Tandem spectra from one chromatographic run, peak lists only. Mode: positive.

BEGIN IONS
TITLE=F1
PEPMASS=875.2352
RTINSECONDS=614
262.224 28
263.236 38
264.240 25
265.249 24
313.271 20
337.277 23
338.272 23
339.285 22
551.498 20
573.486 85
574.487 307
575.496 578
576.505 805
577.509 999
578.520 230
579.522 276
599.499 143
600.503 548
601.508 754
602.520 173
603.523 219
604.531 22
839.737 64
857.746 530
871.999 33
END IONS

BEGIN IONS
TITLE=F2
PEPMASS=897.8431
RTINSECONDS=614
239.237 28
293.225 39
311.237 60
312.240 32
313.274 92
314.276 42
549.486 127
550.490 189
551.503 610
552.505 999
575.500 94
576.504 174
577.518 63
578.520 96
598.492 54
599.500 88
600.509 70
601.520 93
603.537 22
623.500 312
624.505 599
625.521 32
626.522 55
862.743 33
880.745 325
881.758 35
894.939 42
END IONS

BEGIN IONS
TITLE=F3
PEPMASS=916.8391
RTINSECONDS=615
262.252 87
264.269 41
265.246 14
575.503 25
576.512 13
577.514 22
599.503 27
601.522 49
603.531 50
605.547 334
612.604 111
614.620 14
616.599 27
617.509 14
621.485 44
623.498 56
624.492 12
634.487 19
636.490 18
898.853 127
899.772 62
903.738 554
913.869 14
916.839 999
END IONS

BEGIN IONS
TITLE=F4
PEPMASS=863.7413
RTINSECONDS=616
264.238 48
265.246 39
340.293 34
561.488 78
561.708 34
562.490 393
563.493 771
564.502 999
565.509 999
566.513 646
574.486 62
575.496 154
576.504 271
576.536 46
577.508 421
578.514 344
579.524 44
587.498 62
588.504 157
589.511 356
590.517 324
590.548 45
591.529 181
592.532 207
601.521 50
602.520 304
603.527 533
604.526 531
605.537 37
828.746 45
845.746 61
846.746 150
846.770 89
861.002 52
END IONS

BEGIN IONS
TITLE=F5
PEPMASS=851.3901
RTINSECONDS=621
265.253 36
549.487 189
550.488 568
551.492 798
552.503 276
553.505 174
554.518 39
575.501 191
576.505 724
576.662 21
577.510 999
578.520 462
579.524 440
580.526 61
603.528 57
604.538 66
605.542 73
606.538 25
833.745 35
833.783 33
849.787 41
END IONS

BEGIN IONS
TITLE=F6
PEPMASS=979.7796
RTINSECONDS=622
339.286 6
575.507 105
577.508 111
601.489 24
601.521 108
603.542 8
637.422 8
651.518 12
655.422 8
657.428 17
919.695 39
944.798 15
962.805 20
979.769 999
END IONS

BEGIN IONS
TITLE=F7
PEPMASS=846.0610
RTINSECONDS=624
237.242 376
264.272 496
473.323 531
563.501 290
574.475 293
589.530 296
743.613 999
END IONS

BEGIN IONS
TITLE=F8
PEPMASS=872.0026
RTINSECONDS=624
236.238 278
262.254 264
263.260 999
264.265 883
265.273 346
266.271 177
572.482 173
574.496 608
576.508 391
586.588 351
589.599 352
601.510 800
614.606 359
615.609 674
616.616 270
616.632 180
END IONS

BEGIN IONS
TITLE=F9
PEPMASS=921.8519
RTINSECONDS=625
121.101 30
135.117 42
149.132 23
163.147 32
245.226 46
247.240 62
263.234 121
265.251 152
319.263 47
321.277 29
337.272 45
339.288 130
527.477 34
545.483 38
573.482 30
575.503 128
577.514 50
599.501 149
599.627 27
601.514 999
602.336 21
602.557 84
602.764 32
602.924 33
603.353 33
603.529 875
604.202 28
605.130 21
605.527 36
619.517 25
627.531 140
629.549 54
865.759 71
883.766 206
900.798 65
921.865 137
END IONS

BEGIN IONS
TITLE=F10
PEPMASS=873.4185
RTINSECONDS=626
313.270 154
339.285 27
545.490 136
575.491 375
575.511 137
577.508 471
577.529 70
601.517 999
601.550 71
603.519 285
857.745 382
857.775 127
END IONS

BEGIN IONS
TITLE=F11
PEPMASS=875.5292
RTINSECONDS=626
263.237 42
265.253 32
313.273 42
339.290 38
573.482 26
575.501 892
576.506 947
577.517 866
578.520 861
601.517 871
602.520 999
603.534 153
604.535 182
840.749 39
857.754 89
858.762 183
872.989 24
END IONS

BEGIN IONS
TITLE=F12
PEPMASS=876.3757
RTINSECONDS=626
263.239 32
265.254 30
313.274 33
314.280 22
339.286 20
575.500 481
576.504 918
577.515 516
578.520 874
579.521 58
601.516 457
602.519 999
603.529 151
604.536 139
840.750 34
858.765 187
859.745 22
END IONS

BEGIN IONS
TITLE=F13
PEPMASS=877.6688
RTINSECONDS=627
245.230 25
263.236 38
264.241 29
265.256 36
266.256 26
313.271 25
320.265 22
340.294 35
552.507 34
553.505 29
575.498 147
575.688 40
576.504 504
577.507 908
578.514 999
579.521 710
580.528 487
601.513 109
602.519 362
603.524 780
604.527 713
605.539 125
606.536 59
606.556 37
859.771 40
860.766 211
END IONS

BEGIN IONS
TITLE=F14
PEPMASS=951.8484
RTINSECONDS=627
265.252 29
295.241 35
313.252 83
314.255 37
339.288 71
340.289 33
577.514 31
578.522 39
603.531 641
604.535 999
625.511 21
626.520 41
627.534 43
628.534 75
629.548 69
630.550 146
649.513 31
650.518 58
651.531 216
652.535 494
653.546 22
654.549 34
678.548 33
916.780 30
934.790 349
948.797 42
END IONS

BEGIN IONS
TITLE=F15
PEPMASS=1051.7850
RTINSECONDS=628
116.968 67
195.035 999
603.529 191
604.533 327
627.531 53
630.549 55
651.518 37
652.532 201
893.751 33
905.751 32
906.765 53
951.817 49
991.567 22
1000.801 39
1016.831 22
1051.778 661
END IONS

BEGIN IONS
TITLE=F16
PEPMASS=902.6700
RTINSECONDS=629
263.237 21
265.251 23
289.253 25
290.258 24
313.274 25
314.277 22
339.288 54
340.294 51
341.298 24
552.503 39
553.505 27
575.504 23
576.505 48
577.518 194
578.519 391
579.525 309
599.504 58
600.506 162
601.514 429
602.521 790
603.526 999
604.537 623
605.540 655
606.550 92
607.557 90
627.534 68
628.537 231
629.540 298
631.558 23
867.767 81
884.778 48
885.778 484
899.945 53
END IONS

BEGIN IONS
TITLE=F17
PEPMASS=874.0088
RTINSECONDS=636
69.072 29
83.083 42
149.127 28
245.230 54
264.260 94
264.274 37
265.270 405
266.277 113
573.486 69
574.477 55
574.503 138
575.490 138
575.511 410
576.480 83
576.505 999
577.505 138
578.548 305
599.497 56
600.503 524
602.522 240
602.545 85
603.525 198
614.627 29
615.624 171
616.622 229
616.654 143
617.622 100
856.748 354
END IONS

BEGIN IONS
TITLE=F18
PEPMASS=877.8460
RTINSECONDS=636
239.237 21
265.252 54
266.256 27
339.289 22
575.502 75
576.505 129
576.687 30
577.516 853
578.520 999
579.533 96
580.535 91
602.622 21
603.532 633
604.536 849
605.550 31
606.549 48
860.776 111
875.021 47
END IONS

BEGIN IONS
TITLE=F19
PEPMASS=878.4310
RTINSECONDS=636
265.252 36
266.256 20
575.501 36
576.505 73
577.516 560
578.520 999
579.524 107
580.534 52
603.531 349
604.536 702
605.540 69
606.551 30
860.776 42
END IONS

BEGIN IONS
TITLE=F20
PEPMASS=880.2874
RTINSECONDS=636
266.256 31
576.495 21
576.520 28
577.512 218
578.520 572
579.525 999
580.528 782
581.533 63
603.529 58
604.534 286
605.539 585
606.544 528
862.779 63
878.785 26
END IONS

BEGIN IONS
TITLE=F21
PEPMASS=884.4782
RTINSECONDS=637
577.519 94
581.525 31
597.479 41
599.498 93
599.518 41
603.528 82
625.517 111
881.755 999
882.769 29
END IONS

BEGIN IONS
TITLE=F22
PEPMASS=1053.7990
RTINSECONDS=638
116.969 70
195.036 999
1053.801 978
END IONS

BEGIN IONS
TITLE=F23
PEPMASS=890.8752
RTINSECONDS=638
265.252 23
577.518 87
591.534 999
603.534 619
617.549 110
873.788 39
END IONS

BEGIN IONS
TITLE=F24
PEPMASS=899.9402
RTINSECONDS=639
264.272 43
265.250 23
265.270 25
339.292 24
575.503 33
576.504 27
577.514 136
578.525 56
591.532 999
600.503 52
601.515 33
601.529 30
602.523 77
603.532 681
604.536 27
605.548 36
615.621 32
616.632 25
617.533 54
617.556 81
617.616 28
881.814 22
END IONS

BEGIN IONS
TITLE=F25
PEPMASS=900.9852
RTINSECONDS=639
339.290 29
575.500 101
577.518 93
579.526 71
599.504 105
601.519 999
601.608 24
603.532 574
605.548 38
618.616 116
627.534 97
629.547 62
865.766 29
883.770 79
883.792 83
END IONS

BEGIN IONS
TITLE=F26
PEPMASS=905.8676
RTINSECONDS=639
265.252 25
575.503 38
576.506 77
577.513 41
578.520 45
579.523 58
580.530 36
601.517 106
602.522 152
603.529 534
604.534 679
605.541 999
606.544 850
607.555 315
608.560 243
629.549 27
630.546 27
631.556 80
632.563 94
888.798 133
902.951 45
END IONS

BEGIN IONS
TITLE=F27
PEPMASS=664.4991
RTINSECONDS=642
137.134 111
369.357 999
373.304 685
439.203 396
496.270 421
552.333 333
608.393 117
629.531 711
649.576 602
END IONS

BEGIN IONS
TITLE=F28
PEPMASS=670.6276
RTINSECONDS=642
136.125 80
147.118 55
148.120 33
161.137 58
244.213 43
249.258 43
273.264 30
290.293 124
369.347 132
369.368 70
370.354 693
371.357 859
372.363 999
373.369 282
373.951 35
670.631 761
END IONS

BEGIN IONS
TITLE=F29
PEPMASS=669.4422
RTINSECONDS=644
110.111 27
149.132 42
161.133 22
229.199 26
238.998 40
260.245 98
369.346 255
370.356 999
371.360 945
371.393 72
372.358 223
END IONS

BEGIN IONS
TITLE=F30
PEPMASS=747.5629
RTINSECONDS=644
147.118 14
149.135 11
161.131 10
175.147 7
175.154 8
184.070 17
185.075 18
203.184 8
219.219 8
243.212 15
257.230 6
319.197 236
329.249 39
337.202 14
369.351 269
379.213 102
379.266 43
379.302 7
671.573 15
697.591 105
697.633 15
745.193 21
747.562 999
END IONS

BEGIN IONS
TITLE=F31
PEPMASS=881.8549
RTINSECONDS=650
551.500 114
552.507 193
577.516 41
578.520 151
579.531 611
580.534 999
581.540 288
582.544 225
599.499 39
606.555 135
607.562 556
608.565 907
878.959 22
END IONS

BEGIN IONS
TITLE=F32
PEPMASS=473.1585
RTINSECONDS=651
116.970 187
134.979 34
152.989 27
177.024 59
195.035 844
237.084 999
279.093 170
279.114 37
473.160 197
END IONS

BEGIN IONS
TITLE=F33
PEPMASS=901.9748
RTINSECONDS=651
253.253 129
327.289 54
577.693 67
577.724 26
579.533 999
580.552 115
580.575 62
580.758 23
580.918 60
581.127 20
601.515 113
602.519 176
603.532 45
604.534 74
605.535 21
866.817 29
884.796 32
END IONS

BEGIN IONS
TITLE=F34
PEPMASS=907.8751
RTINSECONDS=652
59.064 135
577.516 361
578.521 478
579.521 36
580.533 38
603.536 55
604.534 198
605.542 456
606.548 642
607.557 754
608.562 999
609.567 47
610.571 59
633.579 244
634.583 443
890.815 28
904.949 47
905.004 33
END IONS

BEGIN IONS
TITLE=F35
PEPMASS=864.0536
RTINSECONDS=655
307.304 23
563.539 513
564.541 999
577.521 122
578.523 256
589.555 414
590.558 975
591.565 29
592.564 42
604.535 58
673.590 30
846.800 344
END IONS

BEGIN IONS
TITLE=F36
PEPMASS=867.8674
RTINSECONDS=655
579.533 530
580.537 999
END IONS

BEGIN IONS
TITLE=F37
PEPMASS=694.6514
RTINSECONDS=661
369.351 442
579.532 999
694.648 131
END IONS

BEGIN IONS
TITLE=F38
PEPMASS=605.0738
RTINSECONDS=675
217.018 999
411.046 892
587.051 42
605.069 113
END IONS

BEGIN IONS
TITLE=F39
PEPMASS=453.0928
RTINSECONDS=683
217.017 330
259.064 999
453.092 286
END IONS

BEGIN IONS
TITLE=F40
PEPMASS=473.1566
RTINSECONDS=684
116.970 185
134.977 23
152.986 41
177.026 31
195.035 712
201.042 28
237.082 999
279.093 146
473.155 189
END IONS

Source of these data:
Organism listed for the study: Homo sapiens/Rattus norvegicus
Study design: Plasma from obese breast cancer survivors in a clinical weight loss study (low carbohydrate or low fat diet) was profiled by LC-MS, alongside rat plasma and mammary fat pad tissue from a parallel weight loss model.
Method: QTOF positive mode
Data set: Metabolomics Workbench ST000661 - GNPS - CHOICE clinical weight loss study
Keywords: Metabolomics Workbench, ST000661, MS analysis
